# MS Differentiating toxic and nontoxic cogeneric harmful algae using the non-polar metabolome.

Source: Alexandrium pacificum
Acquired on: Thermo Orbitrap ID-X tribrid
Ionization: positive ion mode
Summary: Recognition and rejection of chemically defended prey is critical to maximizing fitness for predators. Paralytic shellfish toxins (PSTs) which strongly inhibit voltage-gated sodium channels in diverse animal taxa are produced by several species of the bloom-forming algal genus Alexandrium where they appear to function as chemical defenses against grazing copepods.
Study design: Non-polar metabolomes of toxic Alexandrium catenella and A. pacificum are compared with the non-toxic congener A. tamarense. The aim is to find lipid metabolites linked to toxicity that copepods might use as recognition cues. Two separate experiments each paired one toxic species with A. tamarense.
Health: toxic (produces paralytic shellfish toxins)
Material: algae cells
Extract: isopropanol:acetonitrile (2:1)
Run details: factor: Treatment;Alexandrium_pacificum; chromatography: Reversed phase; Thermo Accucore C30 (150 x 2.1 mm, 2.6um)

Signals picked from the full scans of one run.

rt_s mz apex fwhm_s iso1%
98 269.248 2.7e6 4 -
98 423.311 2.1e6 8 30
98 427.305 1.6e6 21 -
98 349.274 1.5e6 12 -
98 457.372 1.3e6 14 -
98 499.382 1.2e6 44 -
98 370.303 1.0e6 10 -
98 698.447 9.6e5 40 -
98 295.190 9.3e5 3 -
98 497.347 8.3e5 30 -
98 455.356 8.1e5 18 -
99 341.232 4.5e6 3 30
99 277.180 2.7e6 3 -
99 358.259 1.7e6 3 -
99 328.285 1.2e6 6 -
99 440.268 4.2e6 3 21
99 293.248 2.8e6 7 27
99 814.521 2.8e6 3 -
99 299.162 2.0e6 3 -
99 529.393 1.3e6 17 -
100 421.233 2.3e6 3 -
100 819.476 1.2e6 2 -
100 476.358 1.9e6 3 -
100 388.342 1.6e6 6 -
100 475.339 7.1e5 3 -
101 279.159 4.3e6 4 -
101 360.311 1.3e6 4 -
101 205.086 1.3e6 4 -
101 449.326 7.2e5 4 -
102 660.489 1.5e6 3 -
102 305.211 1.2e6 3 -
102 391.321 1.2e6 37 -
102 374.342 8.7e5 4 -
102 547.360 7.5e5 7 -
102 620.437 7.4e5 8 -
102 664.463 7.1e5 5 -
102 425.326 4.9e6 7 33
102 616.463 3.0e6 3 30
102 382.332 2.0e6 3 -
102 402.321 1.8e6 34 22
102 413.346 1.4e6 6 -
102 447.308 9.7e5 7 -
102 438.394 8.0e5 4 -
103 374.290 2.1e6 6 -
103 399.310 1.3e6 19 -
103 424.379 1.2e6 5 -
104 489.340 3.4e6 3 -
104 533.366 1.8e6 3 -
104 576.411 1.0e6 11 -
104 814.531 7.7e5 5 -
104 309.206 1.9e6 3 -
104 512.416 8.5e5 3 -
105 393.300 1.4e6 31 -
105 357.300 1.1e6 6 -
105 629.445 7.9e5 36 -
105 468.389 4.2e6 3 -
105 688.463 1.1e6 31 -
106 308.280 4.2e6 3 -
106 576.389 4.0e6 3 42
106 336.311 3.9e6 3 15
106 758.505 9.1e5 30 -
106 658.453 1.6e6 36 -
107 700.463 1.3e6 37 -
107 632.437 9.2e5 50 -
108 528.389 3.3e6 44 -
108 740.495 8.1e5 24 -
108 800.516 7.7e5 14 -
109 440.410 4.5e6 4 28
109 341.269 4.1e6 8 22
109 486.415 3.1e6 14 33
109 305.248 2.9e6 7 -
109 476.358 1.6e6 4 -
109 552.426 1.3e6 32 -
109 459.387 1.2e6 12 -
109 716.495 1.2e6 33 -
109 790.553 1.2e6 3 -
109 742.510 1.1e6 36 -
109 361.272 1.0e6 4 -
109 532.421 9.7e5 13 -
109 455.337 8.7e5 50 -
109 572.416 2.9e6 31 -
109 598.431 2.3e6 26 -
109 756.489 1.1e6 9 -
109 784.521 8.7e5 31 -
109 563.355 7.4e5 8 -
110 482.384 2.1e6 19 -
110 684.468 1.3e6 44 -
110 513.398 1.1e6 16 -
110 533.345 7.3e5 24 -
110 269.248 1.8e6 7 -
110 746.526 1.7e6 3 -
110 326.378 1.2e6 3 -
110 524.395 1.1e6 21 -
111 369.300 4.6e6 6 -
111 702.500 3.7e6 3 43
111 458.384 3.1e6 19 -
111 467.337 1.4e6 15 -
111 534.400 1.0e6 3 -
111 682.453 7.2e5 31 -
111 411.347 4.0e6 4 24
111 284.331 3.8e6 3 -
111 520.384 2.9e6 4 39
111 612.447 2.4e6 29 -
111 403.233 2.3e6 3 -
111 568.421 2.1e6 19 -
111 602.426 2.0e6 52 -
111 630.458 1.6e6 37 -
111 668.473 1.6e6 23 -
111 448.291 1.5e6 2 -
111 291.232 1.5e6 4 -
111 543.409 1.3e6 37 -
111 619.403 1.3e6 3 -
111 714.479 1.3e6 20 -
111 483.368 1.2e6 18 -
111 728.495 1.2e6 35 -
111 452.373 1.1e6 4 -
111 437.326 1.0e6 41 -
111 898.610 1.0e6 3 -
111 491.334 9.6e5 11 -
111 583.440 8.8e5 20 -
111 352.293 8.8e5 2 -
111 483.387 8.0e5 8 -
111 647.413 7.6e5 6 -
111 659.456 7.2e5 15 -
112 500.395 4.7e6 15 28
112 514.410 4.5e6 29 33
112 526.410 3.7e6 19 43
112 360.363 2.7e6 3 -
112 530.405 2.5e6 36 -
112 628.442 2.2e6 31 -
112 854.584 1.7e6 3 47
112 686.484 1.6e6 33 41
112 612.411 1.5e6 38 -
112 670.453 1.2e6 49 -
112 577.371 1.1e6 5 -
112 585.419 9.5e5 40 -
112 538.410 9.2e5 29 -
112 556.421 3.3e6 35 44
112 370.303 1.0e6 6 -
112 587.435 9.8e5 30 -
112 770.505 7.6e5 35 -
113 482.369 4.8e6 3 31
113 766.531 3.8e6 3 41
113 531.350 3.7e6 3 16
113 307.263 3.3e6 3 -
113 412.379 3.0e6 3 22
113 810.558 2.4e6 4 52
113 575.377 2.2e6 3 -
113 407.316 1.9e6 7 -
113 342.300 1.8e6 4 -
113 672.468 1.7e6 33 50
113 646.453 1.3e6 19 -
113 613.450 1.1e6 27 -
113 569.424 9.7e5 35 -
113 599.435 9.4e5 27 -
113 435.310 8.6e5 7 -
113 668.437 7.3e5 12 -
113 473.403 7.2e5 10 -
113 710.520 7.1e5 3 -
113 722.505 3.7e6 4 44
113 275.201 2.2e6 3 -
113 487.324 2.1e6 3 -
113 352.285 1.3e6 3 -
113 453.321 1.3e6 40 -
113 219.174 1.2e6 2 -
113 643.461 9.2e5 23 -
114 678.479 4.3e6 4 30
114 438.342 4.1e6 4 22
114 443.298 2.7e6 3 -
114 487.382 1.8e6 13 -
114 377.290 1.1e6 3 -
114 624.447 1.1e6 31 -
114 610.431 1.0e6 21 -
114 744.489 9.6e5 18 -
114 461.324 9.1e5 19 -
115 634.452 4.0e6 4 42
115 512.395 3.4e6 40 -
115 396.241 2.7e6 3 -
115 297.242 1.4e6 4 -
115 394.316 1.4e6 6 -
115 355.284 4.7e6 10 27
115 319.263 2.5e6 7 -
115 595.382 1.1e6 3 -
115 495.368 9.4e5 35 -
116 426.358 4.9e6 12 28
116 590.426 4.3e6 4 31
116 702.442 2.1e6 3 -
116 596.452 1.8e6 32 -
116 551.356 1.2e6 4 -
116 173.449 8.9e5 6 -
116 830.563 7.4e5 12 -
116 360.362 4.5e6 3 26
116 561.376 9.6e5 18 -
117 726.479 8.8e5 42 -
117 468.405 4.9e6 6 26
117 423.347 4.7e6 5 27
117 502.374 4.7e6 4 29
117 349.310 2.7e6 4 27
117 283.263 2.3e6 5 -
117 642.458 2.2e6 31 -
